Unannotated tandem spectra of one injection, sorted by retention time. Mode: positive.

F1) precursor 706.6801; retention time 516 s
* (59.0630) 10
* (333.2808) 8
* (385.3470) 41
* (407.3181) 9
* (409.3292) 7
* (411.3497) 13
* (433.3350) 9
* (547.4614) 15
* (573.4865) 14
* (607.6219) 13
* (629.5346) 7
* (671.5587) 9
* (689.5773) 17
* (706.6832) 100

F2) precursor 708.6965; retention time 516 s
* (59.0632) 10
* (88.1135) 2
* (574.4913) 2
* (593.5176) 3
* (631.5503) 1
* (632.6219) 1
* (645.6428) 2
* (650.6531) 1
* (663.4572) 2
* (663.6447) 4
* (673.5780) 3
* (691.5779) 1
* (706.4241) 1
* (708.6959) 100

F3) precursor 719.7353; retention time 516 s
* (88.1137) 34
* (184.0753) 12
* (308.3033) 9
* (340.2960) 7
* (600.6238) 12
* (604.5566) 18
* (614.6298) 10
* (618.6111) 48
* (618.6316) 37
* (620.6375) 17
* (632.6332) 29
* (659.5965) 9
* (659.6258) 8
* (719.7404) 100

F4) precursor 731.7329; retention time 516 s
* (184.0730) 15
* (266.2838) 6
* (268.2924) 2
* (284.2968) 2
* (508.4429) 2
* (614.6247) 14
* (632.6328) 100
* (646.6104) 5
* (713.6138) 5
* (731.7390) 25

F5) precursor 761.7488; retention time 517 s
* (184.0730) 25
* (185.0802) 4
* (264.2697) 10
* (278.2851) 5
* (308.2959) 2
* (626.6264) 9
* (644.6329) 100
* (662.6432) 35
* (744.5620) 3
* (761.7561) 28

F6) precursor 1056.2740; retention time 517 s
* (147.0690) 1
* (267.0024) 1
* (281.0507) 4
* (297.0776) 1
* (341.0185) 4
* (355.0688) 12
* (371.1026) 17
* (415.0504) 1
* (429.0859) 7
* (445.1202) 11
* (519.1487) 2
* (593.1573) 1
* (973.4438) 1
* (1056.2754) 100

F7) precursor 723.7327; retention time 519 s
* (88.1134) 29
* (250.2538) 3
* (264.2682) 9
* (282.2784) 1
* (369.3495) 7
* (370.3546) 8
* (588.6084) 2
* (600.6037) 5
* (606.6140) 4
* (618.6167) 62
* (624.6273) 26
* (636.6268) 21
* (723.7301) 100

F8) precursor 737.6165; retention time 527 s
* (88.1131) 9
* (264.2693) 2
* (278.2826) 2
* (284.2942) 5
* (354.3739) 2
* (579.5325) 5
* (602.6251) 3
* (620.6321) 54
* (632.6317) 20
* (638.6440) 100
* (650.6403) 8
* (702.5742) 5

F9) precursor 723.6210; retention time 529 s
* (59.0639) 12
* (74.0977) 14
* (88.1141) 3
* (264.2707) 13
* (551.3354) 3
* (608.5684) 7
* (614.6203) 5
* (624.6263) 4
* (632.6330) 63
* (636.6288) 5
* (650.6444) 15
* (663.4517) 12
* (706.5030) 23
* (723.6236) 100

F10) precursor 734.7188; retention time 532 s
* (184.0715) 19
* (437.3607) 47
* (463.3741) 32
* (491.4090) 29
* (545.4543) 24
* (547.4758) 11
* (573.4900) 29
* (615.6291) 11
* (617.6387) 18
* (632.6313) 13
* (633.6332) 58
* (634.6476) 16
* (635.6513) 100
* (734.7188) 66

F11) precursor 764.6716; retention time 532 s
* (88.1128) 5
* (100.1134) 14
* (102.1291) 6
* (184.0753) 7
* (264.2697) 4
* (447.3181) 5
* (448.3345) 5
* (579.5323) 94
* (623.5015) 4
* (647.6456) 15
* (659.6583) 5
* (665.6617) 11
* (747.5806) 3
* (764.6749) 100

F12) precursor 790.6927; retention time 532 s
* (83.0868) 1
* (100.1127) 11
* (184.0719) 4
* (185.0758) 1
* (605.5495) 3
* (672.6131) 1
* (672.6312) 1
* (730.4211) 1
* (730.5753) 1
* (773.5853) 1
* (788.2047) 1
* (790.6850) 100

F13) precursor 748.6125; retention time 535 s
* (184.0738) 6
* (369.3495) 2
* (432.3535) 10
* (492.3820) 1
* (629.5378) 1
* (640.5658) 1
* (647.5558) 1
* (648.4610) 4
* (649.4634) 14
* (649.6377) 1
* (661.6685) 1
* (730.5690) 1
* (731.5751) 1
* (748.6120) 100

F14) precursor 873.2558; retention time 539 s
* (59.0638) 6
* (184.0737) 14
* (221.1471) 1
* (599.4758) 2
* (758.5900) 1
* (785.5799) 3
* (786.5385) 2
* (786.5996) 17
* (812.9930) 1
* (813.0916) 1
* (813.4136) 1
* (813.6874) 1
* (855.7232) 2
* (873.2666) 100

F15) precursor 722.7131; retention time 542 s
* (59.0631) 10
* (423.3461) 3
* (425.3617) 11
* (449.3628) 9
* (451.3793) 3
* (463.3799) 2
* (547.4753) 2
* (561.4851) 2
* (575.5032) 12
* (607.5648) 2
* (623.6483) 7
* (646.6484) 4
* (704.6929) 3
* (722.7109) 100

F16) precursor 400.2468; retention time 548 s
* (74.0981) 7
* (88.0768) 19
* (88.1133) 100
* (89.0629) 2
* (100.1135) 3
* (199.0677) 2
* (271.1502) 8
* (339.9735) 3
* (341.1947) 3
* (382.3265) 3
* (383.2370) 4
* (383.2830) 10
* (400.2500) 62

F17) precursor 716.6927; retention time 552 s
* (59.0631) 27
* (716.6924) 100

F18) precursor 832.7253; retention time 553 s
* (88.1134) 7
* (184.0720) 100
* (533.4304) 6
* (559.4067) 6
* (573.4843) 53
* (575.4926) 6
* (601.5172) 83
* (649.5015) 10
* (649.5311) 7
* (754.5972) 6
* (772.5829) 31
* (773.4802) 7
* (773.5126) 12
* (830.0519) 6

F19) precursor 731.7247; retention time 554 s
* (74.0980) 20
* (184.0730) 12
* (265.2707) 3
* (369.3443) 2
* (475.4734) 1
* (515.4184) 1
* (671.5928) 4
* (671.6565) 1
* (695.6800) 1
* (713.6485) 1
* (713.6956) 8
* (714.6273) 2
* (729.2977) 1
* (731.7265) 100

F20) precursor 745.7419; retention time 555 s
* (70.0698) 3
* (88.0764) 100
* (88.1137) 86
* (184.0734) 7
* (463.3901) 3
* (646.5936) 7

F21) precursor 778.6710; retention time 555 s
* (221.0477) 21
* (264.2695) 7
* (265.2714) 5
* (461.2935) 7
* (473.3302) 31
* (643.6577) 6
* (660.6594) 7
* (660.6815) 4
* (661.6658) 80
* (679.6760) 21
* (713.5759) 4
* (725.6054) 12
* (743.6180) 100
* (761.6295) 21

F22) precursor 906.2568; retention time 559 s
* (147.0640) 1
* (207.0341) 1
* (221.0830) 4
* (266.9970) 1
* (281.0492) 4
* (295.1043) 1
* (341.0162) 5
* (355.0687) 11
* (415.0372) 2
* (429.0874) 17
* (489.0543) 1
* (503.1104) 2
* (577.1133) 1
* (906.2552) 100

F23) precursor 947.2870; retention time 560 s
* (59.0629) 3
* (100.1126) 1
* (859.7228) 1
* (884.5372) 1
* (947.2823) 100

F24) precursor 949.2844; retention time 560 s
* (59.0630) 3
* (100.1129) 1
* (827.5742) 1
* (889.0912) 1
* (895.0161) 1
* (949.2806) 100

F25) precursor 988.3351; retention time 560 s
* (100.1118) 10
* (643.4527) 1
* (669.4792) 2
* (821.4667) 3
* (835.5983) 1
* (893.5177) 2
* (900.7466) 1
* (901.7042) 1
* (907.5292) 6
* (923.5364) 2
* (928.0735) 1
* (953.5917) 1
* (953.6283) 1
* (988.3339) 100

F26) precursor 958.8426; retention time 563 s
* (88.0760) 4
* (88.1135) 16
* (100.1128) 4
* (337.2710) 3
* (605.5598) 3
* (613.4795) 11
* (623.5023) 8
* (645.4678) 3
* (647.5021) 100
* (649.5211) 19
* (661.4809) 3
* (871.7427) 4
* (900.7568) 3
* (941.7225) 24

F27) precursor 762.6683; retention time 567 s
* (100.1123) 4
* (184.0723) 35
* (365.3195) 4
* (369.3543) 9
* (463.3792) 11
* (489.3972) 15
* (491.4088) 5
* (495.4420) 15
* (523.4812) 4
* (549.4883) 6
* (551.5035) 8
* (577.5182) 15
* (603.5406) 5
* (762.6584) 100

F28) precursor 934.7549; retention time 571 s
* (88.0767) 1
* (88.1131) 2
* (337.2706) 1
* (339.2849) 2
* (613.4837) 3
* (615.4941) 2
* (621.4716) 1
* (623.4987) 26
* (625.5173) 14
* (647.4972) 2
* (649.5199) 1
* (899.7322) 1
* (917.7168) 9
* (934.7635) 100

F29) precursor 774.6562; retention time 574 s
* (161.1336) 2
* (184.0725) 9
* (385.2752) 2
* (445.1979) 1
* (501.3895) 16
* (551.5028) 28
* (602.5177) 2
* (715.4449) 1
* (715.4803) 1
* (756.5331) 1
* (756.5539) 3
* (756.6182) 1
* (757.7455) 1
* (774.6495) 100

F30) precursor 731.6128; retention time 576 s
* (124.9994) 1
* (184.0735) 14
* (273.2527) 1
* (369.3523) 1
* (369.3660) 1
* (537.4799) 1
* (713.6957) 2
* (713.7231) 1
* (731.6102) 100

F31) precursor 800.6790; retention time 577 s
* (161.1326) 2
* (184.0712) 4
* (369.3566) 2
* (491.4142) 1
* (499.3902) 1
* (501.3909) 8
* (527.4136) 7
* (529.4259) 1
* (549.4807) 2
* (577.5159) 23
* (600.5035) 2
* (783.7236) 1
* (798.1241) 1
* (800.6757) 100

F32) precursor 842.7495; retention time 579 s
* (261.2216) 3
* (263.2367) 3
* (337.2744) 2
* (543.4379) 10
* (545.4559) 100
* (547.4717) 32
* (571.4705) 37
* (573.4855) 7
* (597.4868) 7
* (599.5020) 60
* (601.5173) 8
* (603.5259) 3
* (807.6862) 6
* (825.6952) 48

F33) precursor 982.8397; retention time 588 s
* (88.1122) 2
* (100.1123) 1
* (824.6846) 2
* (897.6951) 8
* (897.8566) 2
* (899.7017) 4
* (900.6608) 2
* (900.7065) 39
* (905.6572) 1
* (924.7042) 8
* (924.7306) 4
* (965.7374) 5
* (965.7551) 2
* (982.8269) 100

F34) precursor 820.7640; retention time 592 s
* (520.4429) 51
* (521.4498) 78
* (522.4585) 100
* (523.4622) 98
* (546.4579) 33
* (547.4631) 55
* (548.4744) 36
* (549.4783) 44
* (574.4899) 35
* (575.4941) 55
* (577.5082) 38
* (602.5217) 40
* (603.5248) 65
* (803.7029) 37

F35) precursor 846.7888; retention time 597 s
* (546.4568) 32
* (547.4647) 50
* (548.4734) 53
* (549.4811) 93
* (550.4891) 100
* (551.4922) 100
* (572.4733) 54
* (573.4791) 81
* (574.4893) 48
* (575.4940) 66
* (577.5076) 23
* (600.5041) 37
* (601.5084) 57
* (829.7177) 92

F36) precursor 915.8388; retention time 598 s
* (88.0767) 3
* (88.1132) 10
* (100.1130) 3
* (602.5209) 4
* (603.5339) 52
* (604.5372) 100
* (615.4968) 3
* (616.5008) 5
* (898.7549) 27

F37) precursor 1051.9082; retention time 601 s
* (184.0732) 12
* (264.2692) 1
* (615.6377) 1
* (767.6511) 1
* (769.6588) 1
* (795.6690) 1
* (1016.8279) 1
* (1033.9175) 10
* (1051.9111) 100

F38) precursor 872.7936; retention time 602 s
* (549.4869) 19
* (550.4901) 46
* (551.4936) 43
* (573.4815) 30
* (574.4897) 36
* (575.4985) 70
* (576.5068) 63
* (577.5097) 76
* (578.5211) 24
* (579.5240) 26
* (598.4902) 50
* (599.4952) 75
* (601.5090) 23
* (855.7345) 100

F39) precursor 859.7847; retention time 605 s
* (559.4691) 26
* (560.4734) 48
* (561.4862) 34
* (562.4900) 61
* (563.5018) 35
* (564.5044) 71
* (574.4902) 20
* (586.4878) 26
* (599.5026) 18
* (600.5054) 42
* (601.5186) 39
* (602.5213) 100
* (841.8175) 13
* (842.7291) 52

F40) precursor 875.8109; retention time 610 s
* (574.4911) 12
* (575.4982) 36
* (576.5055) 71
* (577.5099) 100
* (578.5137) 81
* (579.5261) 13
* (580.5281) 9
* (600.5071) 36
* (601.5099) 75
* (602.5145) 67
* (603.5251) 14
* (604.5288) 12
* (840.7393) 8
* (858.7534) 76

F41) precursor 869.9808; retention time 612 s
* (88.1117) 36
* (265.2731) 38
* (552.4965) 60
* (572.5705) 61
* (574.4813) 62
* (579.5131) 41
* (588.5861) 42
* (598.5978) 84
* (599.5098) 31
* (782.5632) 96
* (782.5865) 24
* (852.7159) 100
* (853.7356) 25
* (855.7472) 75

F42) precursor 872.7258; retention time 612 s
* (243.2105) 8
* (261.2212) 17
* (263.2367) 7
* (313.2733) 12
* (339.2887) 11
* (549.4864) 6
* (573.4841) 74
* (575.4992) 94
* (577.5146) 87
* (599.4991) 100
* (601.5146) 42
* (603.5325) 8
* (837.7300) 18
* (855.7386) 82

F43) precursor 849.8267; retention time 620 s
* (263.2363) 3
* (313.2735) 3
* (548.4714) 4
* (549.4860) 25
* (550.4894) 42
* (551.5012) 46
* (552.5039) 70
* (575.5005) 68
* (576.5040) 100
* (577.5165) 16
* (578.5199) 31
* (603.5336) 5
* (604.5364) 13
* (832.7445) 6

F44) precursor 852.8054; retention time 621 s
* (550.4903) 11
* (551.4951) 20
* (552.5017) 35
* (553.5046) 44
* (554.5106) 49
* (555.5145) 22
* (575.5038) 12
* (576.4998) 32
* (577.5096) 63
* (578.5116) 100
* (579.5139) 69
* (580.5248) 13
* (581.5399) 8
* (607.5410) 5

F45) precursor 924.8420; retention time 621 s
* (203.1793) 7
* (269.2261) 8
* (287.2367) 11
* (339.2891) 10
* (341.3038) 5
* (577.5174) 15
* (601.5176) 7
* (603.5323) 100
* (623.5013) 20
* (625.5173) 45
* (627.5338) 20
* (651.5324) 13
* (889.7546) 4
* (907.7718) 37

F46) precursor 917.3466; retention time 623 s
* (611.8799) 19
* (612.8839) 100
* (613.8907) 75
* (614.8953) 12
* (917.3431) 96

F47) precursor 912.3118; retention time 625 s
* (591.5360) 13
* (607.8491) 18
* (608.8540) 23
* (609.8668) 18
* (610.8685) 14
* (611.8800) 11
* (612.8854) 7
* (613.5145) 3
* (613.8877) 3
* (625.5205) 4
* (894.8680) 9
* (895.7597) 5
* (905.7562) 5
* (912.3128) 100

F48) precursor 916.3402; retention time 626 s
* (610.8730) 4
* (611.8780) 47
* (612.8853) 43
* (613.8889) 16
* (614.8928) 2
* (916.3396) 100

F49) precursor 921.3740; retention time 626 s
* (611.8721) 8
* (612.8857) 10
* (613.8799) 5
* (613.8976) 7
* (614.8923) 57
* (614.9236) 4
* (615.8955) 96
* (616.9008) 100
* (617.8812) 12
* (918.3259) 4

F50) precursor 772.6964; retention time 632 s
* (55.0572) 1
* (83.0862) 1
* (100.1126) 24
* (184.0780) 1
* (343.1935) 4
* (344.1883) 2
* (370.3665) 2
* (772.6901) 100

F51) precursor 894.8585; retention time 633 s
* (88.1135) 62
* (549.4811) 23
* (552.5103) 82
* (575.5069) 60
* (577.3842) 48
* (578.5180) 52
* (579.5338) 24
* (594.5742) 24
* (614.5277) 25
* (623.5061) 100
* (829.6479) 29
* (855.7390) 29
* (859.7146) 93
* (877.7247) 20

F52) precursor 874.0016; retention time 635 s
* (573.4739) 10
* (574.4906) 34
* (574.5852) 36
* (575.5081) 66
* (576.5057) 100
* (577.5178) 18
* (578.5260) 22
* (599.5064) 32
* (600.5046) 76
* (601.5164) 15
* (602.5345) 15
* (786.6020) 20
* (856.7501) 56
* (856.8464) 29

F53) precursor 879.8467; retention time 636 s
* (550.4887) 4
* (576.5091) 13
* (577.5123) 39
* (578.5202) 77
* (579.5267) 100
* (580.5302) 88
* (581.5403) 22
* (582.5446) 17
* (603.5328) 8
* (604.5374) 38
* (605.5408) 80
* (606.5445) 73
* (608.5665) 5
* (862.7820) 7

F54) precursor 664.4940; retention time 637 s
* (175.1480) 7
* (243.2084) 11
* (369.3494) 100
* (370.3536) 5
* (629.5054) 2
* (629.5302) 6
* (647.4148) 6
* (647.4418) 4
* (647.5297) 2
* (647.5560) 10

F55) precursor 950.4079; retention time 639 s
* (612.8745) 2
* (613.8898) 18
* (614.8802) 1
* (644.9306) 3
* (645.9460) 40
* (646.9485) 4
* (646.9746) 2
* (651.5313) 1
* (677.5767) 1
* (907.7742) 2
* (950.4008) 100

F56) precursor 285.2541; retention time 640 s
* (88.1128) 70
* (102.1330) 18
* (107.0867) 20
* (116.1489) 28
* (133.0998) 78
* (142.0178) 21
* (147.1180) 16
* (165.0068) 97
* (175.1506) 40
* (181.0154) 61
* (198.1243) 24
* (225.0085) 20
* (243.1317) 85
* (285.2534) 100

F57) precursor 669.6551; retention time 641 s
* (147.1178) 3
* (148.1202) 2
* (161.1321) 2
* (162.1349) 2
* (244.2148) 2
* (369.3517) 21
* (370.3547) 74
* (371.3585) 100
* (372.3617) 45

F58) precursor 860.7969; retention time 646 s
* (537.5252) 6
* (561.5239) 25
* (563.5381) 45
* (565.5594) 8
* (573.4899) 3
* (575.4956) 12
* (577.5156) 2
* (587.5423) 41
* (589.5529) 7
* (601.5157) 8
* (759.5883) 2
* (843.7566) 5
* (843.7842) 12
* (860.7933) 100

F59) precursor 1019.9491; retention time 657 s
* (175.1487) 1
* (233.2246) 1
* (243.2079) 1
* (369.3502) 30
* (370.3509) 1
* (649.5867) 1
* (651.6043) 1
* (731.6736) 1
* (737.7067) 2
* (912.8099) 1
* (937.8141) 17
* (959.7618) 1
* (1019.9450) 100

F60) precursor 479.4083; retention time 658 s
* (88.0768) 4
* (88.1132) 100
* (89.1165) 22

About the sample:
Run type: pooled QC
Method: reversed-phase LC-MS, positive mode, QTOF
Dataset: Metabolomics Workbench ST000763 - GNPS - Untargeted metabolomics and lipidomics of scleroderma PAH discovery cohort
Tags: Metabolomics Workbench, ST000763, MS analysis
